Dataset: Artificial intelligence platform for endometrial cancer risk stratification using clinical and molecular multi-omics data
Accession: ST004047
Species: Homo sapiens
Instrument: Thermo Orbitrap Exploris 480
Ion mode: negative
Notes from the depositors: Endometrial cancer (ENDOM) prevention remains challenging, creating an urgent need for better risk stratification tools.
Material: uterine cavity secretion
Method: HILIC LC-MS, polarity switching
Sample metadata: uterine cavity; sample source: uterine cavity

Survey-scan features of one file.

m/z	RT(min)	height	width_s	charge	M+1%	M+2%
281.152	1.92	1.2e6	36	-	-	-
868.609	1.92	7.0e5	9	-	-	-
141.924	1.92	4.3e5	87	-	-	-
468.318	1.92	4.0e5	26	-	-	-
397.332	1.92	3.9e5	7	-	-	-
904.604	1.92	3.8e5	18	1	56	-
511.400	1.92	3.8e5	26	-	-	-
165.005	1.92	3.6e5	40	-	-	-
533.289	1.92	3.0e5	5	-	-	-
469.330	1.92	2.7e5	6	-	-	-
552.273	1.92	2.7e5	24	-	-	-
128.072	1.93	1.6e6	26	-	-	-
872.599	1.93	1.5e6	15	1	53	-
437.327	1.93	1.2e6	11	1	30	-
528.273	1.93	7.0e5	52	1	33	-
613.445	1.93	3.7e5	32	-	-	-
483.369	1.93	3.5e5	30	-	-	-
435.348	1.93	3.5e5	9	-	-	-
290.034	1.93	3.4e5	12	-	-	-
459.310	1.93	2.8e5	11	-	-	-
138.971	1.93	2.8e5	17	-	-	-
846.619	1.94	5.8e5	8	-	-	-
165.019	1.94	4.3e5	28	-	-	-
485.325	1.94	3.2e5	28	-	-	-
453.359	1.94	3.2e5	15	-	-	-
557.457	1.94	2.9e5	3	-	-	-
87.045	1.97	2.7e6	7	-	-	-
231.124	1.97	9.8e5	7	-	-	-
265.081	1.97	6.1e5	18	-	-	-
171.986	1.97	4.7e5	22	-	-	-
197.007	1.98	2.7e6	28	-	-	-
125.097	1.98	3.0e5	12	-	-	-
597.450	1.98	3.0e5	11	-	-	-
169.087	1.98	2.8e5	17	-	-	-
333.207	1.98	2.6e5	6	-	-	-
768.554	1.99	4.0e6	17	1	41	-
844.607	1.99	3.4e6	16	1	43	-
871.587	1.99	1.5e6	13	-	-	-
574.456	1.99	9.9e5	10	-	-	-
739.511	1.99	9.6e5	17	-	-	-
595.434	1.99	4.5e5	13	-	-	-
369.276	1.99	2.6e5	18	-	-	-
194.013	2.00	5.0e5	36	-	-	-
175.025	2.00	3.7e5	35	-	-	-
507.353	2.00	3.4e5	10	-	-	-
265.057	2.01	6.1e5	36	-	-	-
244.932	2.01	5.4e5	6	-	-	-
924.593	2.01	3.0e5	15	-	-	-
770.569	2.02	1.9e6	17	1	48	-
738.508	2.02	1.8e6	17	-	-	-
264.158	2.02	5.5e5	11	-	-	-
225.150	2.02	3.5e5	13	-	-	-
348.141	2.02	3.5e5	18	-	-	-
365.269	2.03	1.7e6	10	1	26	-
169.012	2.03	1.5e6	32	-	-	-
245.060	2.03	3.4e5	28	-	-	-
155.083	2.04	8.5e5	26	-	-	-
617.475	2.04	3.3e5	27	-	-	-
138.056	2.04	2.8e5	11	-	-	-
569.241	2.04	2.6e5	20	-	-	-
94.030	2.05	3.1e5	27	-	-	-
99.009	2.06	2.2e6	7	-	-	-
280.067	2.06	1.3e6	30	-	-	-
130.066	2.06	3.6e5	24	-	-	-
387.252	2.06	3.5e5	14	-	-	-
199.022	2.06	3.3e5	24	-	-	-
142.051	2.06	3.0e5	22	-	-	-
264.088	2.06	2.7e5	9	-	-	-
377.233	2.06	2.6e5	11	-	-	-
509.288	2.08	1.1e6	17	1	29	-
289.050	2.08	5.5e5	12	-	-	-
331.249	2.08	4.3e5	36	-	-	-
97.041	2.08	3.7e5	40	-	-	-
314.065	2.08	3.4e5	19	-	-	-
736.492	2.08	2.7e5	13	-	-	-
76.970	2.08	2.6e5	12	-	-	-
114.056	2.09	4.1e5	16	-	-	-
137.011	2.09	2.9e5	12	-	-	-
254.623	2.09	2.7e5	11	-	-	-
143.071	2.10	4.3e5	20	-	-	-
83.991	2.10	4.1e5	21	-	-	-
101.007	2.10	4.1e5	26	-	-	-
110.025	2.10	2.9e5	24	-	-	-
186.056	2.10	2.6e5	17	-	-	-
847.585	2.11	6.8e5	16	-	-	-
369.301	2.11	4.1e5	11	-	-	-
148.077	2.11	4.1e5	18	-	-	-
128.018	2.12	2.6e6	21	-	-	-
124.040	2.12	3.2e5	16	-	-	-
237.086	2.12	2.9e5	17	-	-	-
188.020	2.12	2.7e5	24	-	-	-
192.067	2.13	7.7e5	16	-	-	-
206.013	2.13	7.7e5	34	-	-	-
177.023	2.13	6.9e5	25	-	-	-
271.076	2.13	4.3e5	15	-	-	-
149.028	2.14	1.2e6	13	-	-	-
844.569	2.15	3.7e6	11	1	51	-
898.578	2.15	8.8e5	10	1	62	-
830.590	2.15	4.6e5	17	1	63	-
884.537	2.15	3.0e5	30	-	-	-
698.486	2.15	2.9e5	6	-	-	-
961.628	2.15	2.8e5	9	-	-	-
147.030	2.15	2.8e5	19	-	-	-
848.592	2.15	2.6e5	11	-	-	-
85.029	2.16	2.8e6	7	-	-	-
814.560	2.16	1.2e6	13	1	59	-
507.273	2.16	1.0e6	13	1	29	-
90.732	2.16	7.1e5	10	-	-	-
82.505	2.16	4.3e5	16	-	-	-
180.030	2.16	4.2e5	17	-	-	-
90.843	2.16	3.4e5	9	-	-	-
697.481	2.16	3.2e5	11	-	-	-
156.067	2.16	2.7e5	17	-	-	-
740.523	2.17	1.8e6	16	1	45	-
205.070	2.17	8.2e5	30	-	-	-
87.012	2.17	5.8e5	7	-	-	-
173.118	2.17	4.0e5	9	-	-	-
226.048	2.17	2.7e5	5	-	-	-
72.009	2.20	1.2e6	77	-	-	-
99.045	2.20	1.1e6	17	-	-	-
126.002	2.20	1.1e6	17	-	-	-
159.030	2.20	7.8e5	21	-	-	-
174.056	2.20	6.0e5	17	-	-	-
874.616	2.20	3.4e5	8	-	-	-
158.046	2.20	3.1e5	13	-	-	-
756.554	2.20	3.0e5	13	-	-	-
255.631	2.20	2.7e5	7	-	-	-
158.061	2.21	1.4e6	24	-	-	-
385.289	2.21	1.2e6	22	1	33	-
498.289	2.21	1.1e6	26	-	-	-
177.040	2.21	6.6e5	18	-	-	-
156.991	2.21	6.3e5	29	-	-	-
802.557	2.21	5.3e5	11	1	59	-
506.289	2.21	5.1e5	13	-	-	-
483.272	2.21	4.0e5	12	-	-	-
375.275	2.21	3.8e5	10	-	-	-
361.237	2.21	3.1e5	28	-	-	-
788.544	2.21	3.0e5	4	-	-	-
116.035	2.21	2.9e5	21	-	-	-
188.047	2.21	2.7e5	14	-	-	-
99.009	2.22	2.1e6	8	-	-	-
253.121	2.22	1.4e6	24	-	-	-
790.562	2.22	1.3e6	7	1	44	-
199.059	2.22	4.1e5	4	-	-	-
142.020	2.22	3.6e5	19	-	-	-
508.304	2.22	3.5e5	18	-	-	-
804.573	2.22	3.3e5	7	-	-	-
496.247	2.22	3.0e5	34	-	-	-
71.050	2.23	5.3e5	8	-	-	-
227.054	2.23	5.2e5	5	-	-	-
111.009	2.23	3.3e5	26	-	-	-
285.989	2.23	3.0e5	48	-	-	-
145.041	2.23	2.7e5	36	-	-	-
116.051	2.24	3.0e5	24	-	-	-
144.967	2.25	5.2e5	5	-	-	-
175.014	2.25	3.2e5	5	-	-	-
169.992	2.25	3.1e5	9	-	-	-
469.227	2.25	2.7e5	27	-	-	-
116.972	2.26	6.0e5	5	-	-	-
790.512	2.27	4.9e5	5	1	60	-
198.017	2.27	4.5e5	13	-	-	-
264.088	2.27	2.8e5	13	-	-	-
405.155	2.27	2.8e5	5	-	-	-
262.025	2.27	2.7e5	5	-	-	-
819.549	2.28	7.7e5	21	-	-	-
850.490	2.28	7.3e5	8	1	61	74
276.029	2.28	5.2e5	34	-	-	-
172.007	2.28	4.1e5	12	-	-	-
88.060	2.28	3.5e5	8	-	-	-
769.517	2.28	3.4e5	6	-	-	-
926.422	2.28	3.1e5	5	-	-	-
728.523	2.28	2.9e5	5	-	-	-
198.840	2.30	1.2e6	8	-	-	-
820.560	2.30	1.1e6	17	-	-	-
272.054	2.30	6.5e5	34	-	-	-
287.140	2.30	6.4e5	33	-	-	-
540.435	2.30	5.0e5	26	-	-	-
187.088	2.30	4.7e5	11	-	-	-
866.463	2.30	4.6e5	7	1	58	78
282.778	2.30	4.0e5	9	-	-	-
546.424	2.30	3.5e5	11	-	-	-
357.109	2.30	2.8e5	21	-	-	-
399.327	2.30	2.8e5	9	-	-	-
984.379	2.30	2.6e5	3	-	-	-
766.509	2.31	1.9e6	6	1	44	-
196.843	2.31	1.8e6	9	-	-	-
313.119	2.31	1.3e6	33	-	-	-
447.349	2.31	1.2e6	12	1	36	-
596.498	2.31	1.2e6	17	1	24	-
714.507	2.31	1.2e6	9	1	48	-
231.114	2.31	1.0e6	34	-	-	-
284.775	2.31	7.0e5	9	-	-	-
764.497	2.31	6.5e5	6	1	61	-
119.947	2.31	6.2e5	6	-	-	-
549.452	2.31	5.0e5	16	-	-	-
421.333	2.31	4.6e5	9	-	-	-
320.114	2.31	3.5e5	30	-	-	-
377.233	2.31	3.3e5	18	-	-	-
266.804	2.31	3.1e5	7	-	-	-
605.442	2.31	3.1e5	13	-	-	-
242.790	2.31	3.0e5	9	-	-	-
369.155	2.31	2.9e5	10	-	-	-
401.049	2.31	2.9e5	9	-	-	-
190.026	2.31	2.9e5	44	-	-	-
557.457	2.31	2.8e5	5	-	-	-
453.322	2.31	2.8e5	24	-	-	-
210.842	2.31	2.7e5	10	-	-	-
135.971	2.31	2.6e5	12	-	-	-
463.343	2.32	3.6e6	28	1	29	-
591.463	2.32	3.3e6	16	1	41	-
519.406	2.32	3.2e6	16	-	-	-
465.359	2.32	3.0e6	27	1	34	-
124.991	2.32	3.0e6	7	-	-	-
491.375	2.32	2.6e6	29	1	32	-
716.523	2.32	1.9e6	9	1	56	17
269.130	2.32	1.8e6	34	1	17	-
575.468	2.32	1.7e6	14	1	42	-
437.327	2.32	1.3e6	12	1	32	-
353.233	2.32	1.2e6	15	-	-	-
577.484	2.32	1.1e6	12	1	42	-
509.385	2.32	9.4e5	16	1	38	-
203.083	2.32	8.7e5	17	-	-	-
257.078	2.32	7.8e5	11	-	-	-
443.317	2.32	7.7e5	16	1	31	-
547.437	2.32	7.4e5	11	-	-	-
268.801	2.32	6.8e5	6	-	-	-
419.317	2.32	6.4e5	9	-	-	-
515.374	2.32	5.7e5	17	-	-	-
591.391	2.32	5.5e5	8	-	-	-
286.772	2.32	5.3e5	8	-	-	-
295.051	2.32	4.6e5	9	-	-	-
494.393	2.32	4.4e5	16	-	-	-
300.749	2.32	4.3e5	8	-	-	-
371.244	2.32	4.1e5	13	-	-	-
282.088	2.32	4.1e5	12	-	-	-
563.432	2.32	4.0e5	15	-	-	-
605.406	2.32	3.6e5	10	-	-	-
425.327	2.32	3.0e5	13	-	-	-
571.436	2.32	2.8e5	9	-	-	-
573.452	2.33	2.5e6	11	-	-	-
357.258	2.33	2.1e6	9	1	24	-
293.055	2.33	1.7e6	9	-	-	-
567.463	2.33	8.5e5	11	-	-	-
185.022	2.33	6.4e5	10	-	-	-
507.370	2.33	5.7e5	17	-	-	-
232.029	2.33	5.4e5	39	-	-	-
417.301	2.33	4.2e5	11	-	-	-
609.474	2.33	3.7e5	15	-	-	-
453.359	2.33	3.7e5	25	-	-	-
505.353	2.33	3.7e5	15	-	-	-
579.498	2.33	3.4e5	8	-	-	-
435.348	2.33	3.2e5	22	-	-	-
397.259	2.33	3.0e5	18	-	-	-
393.234	2.33	2.8e5	8	-	-	-
768.512	2.34	7.0e5	8	-	-	-
473.364	2.34	6.7e5	9	-	-	-
433.332	2.34	5.8e5	8	-	-	-
302.746	2.34	4.0e5	10	-	-	-
270.798	2.34	3.8e5	8	-	-	-
355.249	2.34	3.5e5	11	-	-	-
475.379	2.34	3.2e5	11	-	-	-
545.421	2.35	8.3e5	11	-	-	-
185.004	2.35	6.1e5	32	-	-	-
537.250	2.35	5.7e5	10	1	38	-
485.385	2.35	3.5e5	13	-	-	-
482.357	2.35	3.1e5	14	-	-	-
407.280	2.35	2.8e5	22	-	-	-
393.301	2.35	2.7e5	26	-	-	-
150.887	2.35	2.7e5	9	-	-	-
110.899	2.36	3.6e6	18	-	-	-
446.336	2.36	1.9e6	11	-	-	-
520.409	2.36	1.4e6	11	-	-	-
493.390	2.36	1.3e6	17	-	-	-
521.421	2.36	1.3e6	25	1	40	-
461.327	2.36	1.1e6	16	-	-	-
589.447	2.36	8.7e5	18	1	41	-
545.204	2.36	5.8e5	17	1	40	-
523.437	2.36	5.1e5	15	-	-	-
857.519	2.36	5.0e5	38	-	-	-
449.364	2.36	4.1e5	18	-	-	-
451.343	2.36	3.9e5	28	-	-	-
371.039	2.36	3.8e5	18	-	-	-
548.440	2.36	3.5e5	11	-	-	-
270.226	2.36	3.3e5	7	-	-	-
152.884	2.36	3.2e5	14	-	-	-
371.274	2.36	3.2e5	7	-	-	-
551.468	2.36	3.2e5	19	-	-	-
699.207	2.36	2.9e5	15	-	-	-
513.416	2.36	2.7e5	9	-	-	-
595.494	2.37	3.2e6	21	-	-	-
96.922	2.37	2.9e6	23	-	-	-
495.406	2.37	5.1e5	17	-	-	-
568.466	2.37	4.2e5	8	-	-	-
669.347	2.37	3.0e5	8	-	-	-
574.456	2.38	1.2e6	11	-	-	-
565.447	2.38	7.7e5	18	1	39	-
112.896	2.38	5.8e5	18	-	-	-
251.079	2.38	4.1e5	9	-	-	-
210.016	2.38	3.0e5	49	-	-	-
682.420	2.38	3.0e5	9	-	-	-
366.273	2.38	2.6e5	22	-	-	-
281.089	2.40	2.1e6	11	-	-	-
551.379	2.40	1.7e6	5	1	33	-
355.166	2.40	2.7e5	6	-	-	-
116.004	2.42	3.0e5	17	-	-	-
153.869	2.43	1.3e6	22	-	-	-
155.866	2.43	8.7e5	21	-	-	-
177.128	2.43	4.4e5	17	-	-	-
269.091	2.43	4.0e5	10	-	-	-
354.164	2.44	1.2e6	16	-	-	-
238.049	2.46	4.6e5	12	-	-	-
419.302	2.47	4.1e5	17	-	-	-
550.342	2.48	3.3e5	22	-	-	-
317.066	2.51	1.5e6	13	1	12	31
168.034	2.51	7.7e5	11	-	-	-
838.540	2.51	3.6e5	9	-	-	-
889.534	2.52	3.0e5	9	-	-	-
89.024	2.55	2.5e6	6	-	-	-
888.530	2.55	6.0e5	8	-	-	-
892.560	2.55	3.8e5	10	-	-	-
802.578	2.55	3.5e5	5	-	-	-
890.539	2.55	3.2e5	8	-	-	-
850.552	2.55	2.8e5	11	-	-	-
824.536	2.56	1.0e6	10	1	56	-
441.359	2.57	3.2e5	11	-	-	-
774.544	2.58	2.5e6	11	-	-	-
772.528	2.58	2.2e6	11	1	58	-
776.560	2.58	1.9e6	12	1	45	-
818.572	2.58	1.8e6	5	1	58	-
852.568	2.58	1.3e6	9	1	57	-
854.580	2.58	9.9e5	9	1	45	-
463.327	2.58	7.9e5	14	1	26	-
814.545	2.58	4.4e5	5	-	-	-
531.076	2.58	3.9e5	21	-	-	-
804.592	2.58	3.5e5	9	-	-	-
926.517	2.58	3.1e5	10	-	-	-
894.571	2.58	3.0e5	9	-	-	-
800.536	2.59	3.8e6	9	1	52	-
866.546	2.59	2.4e6	10	-	-	-
826.552	2.59	2.2e6	13	-	-	-
864.531	2.59	1.0e6	10	1	52	-
856.594	2.59	4.3e5	9	-	-	-
806.606	2.59	2.7e5	5	-	-	-
314.103	2.61	4.9e5	25	-	-	-
351.254	2.61	3.2e5	27	-	-	-
775.547	2.62	1.1e6	12	-	-	-
902.514	2.62	5.1e5	11	1	69	-
93.841	2.62	4.1e5	5	-	-	-
918.484	2.62	3.6e5	10	-	-	-
123.949	2.62	2.8e5	15	-	-	-
215.083	2.62	2.6e5	8	-	-	-
595.406	2.63	1.2e6	7	1	32	-
827.556	2.63	1.2e6	12	-	-	-
916.469	2.63	4.4e5	10	-	-	-
920.491	2.63	3.1e5	9	-	-	-
333.136	2.63	2.9e5	28	-	-	-
778.576	2.64	2.9e6	11	1	58	27
914.463	2.64	4.8e5	9	-	-	-
283.264	2.64	3.5e5	21	-	-	-
440.346	2.64	3.2e5	9	-	-	-
891.467	2.64	3.1e5	9	-	-	-
867.550	2.65	1.4e6	9	-	-	-
228.160	2.65	1.3e6	30	-	-	-
445.296	2.65	7.3e5	9	-	-	-
93.841	2.65	4.6e5	5	-	-	-
904.517	2.65	4.2e5	9	1	72	-
405.265	2.65	4.1e5	8	-	-	-
534.388	2.65	3.4e5	15	-	-	-
457.353	2.65	3.0e5	7	-	-	-
227.016	2.65	2.6e5	31	-	-	-
93.393	2.66	8.8e5	8	-	-	-
838.514	2.66	5.2e5	8	1	57	-
93.617	2.66	5.0e5	7	-	-	-
399.327	2.66	3.7e5	9	-	-	-
427.262	2.66	2.9e5	23	-	-	-
264.088	2.66	2.9e5	10	-	-	-
93.616	2.66	2.7e5	9	-	-	-
507.352	2.67	1.4e6	8	1	38	-
511.401	2.67	7.5e5	27	-	-	-
805.557	2.67	6.6e5	9	-	-	-
87.839	2.67	6.0e5	8	-	-	-
329.190	2.67	4.6e5	11	-	-	-
93.505	2.67	4.3e5	8	-	-	-
87.950	2.67	3.0e5	7	-	-	-
802.552	2.68	3.3e6	7	1	52	-
752.559	2.68	3.0e6	8	1	48	28
788.524	2.68	2.4e6	9	1	51	-
303.233	2.68	1.5e6	11	1	22	-
85.172	2.68	1.2e6	9	-	-	-
874.490	2.68	1.1e6	10	1	57	-
900.494	2.68	7.6e5	9	1	55	-
890.463	2.68	7.4e5	9	-	-	-
786.507	2.68	6.9e5	7	1	34	-
720.497	2.68	6.3e5	7	-	-	-
606.118	2.68	3.2e5	15	-	-	-
319.264	2.68	2.9e5	11	-	-	-
219.077	2.68	2.7e5	23	-	-	-
89.024	2.69	3.6e6	8	-	-	-
814.513	2.69	2.8e6	8	1	49	-
90.727	2.69	1.6e6	8	-	-	-
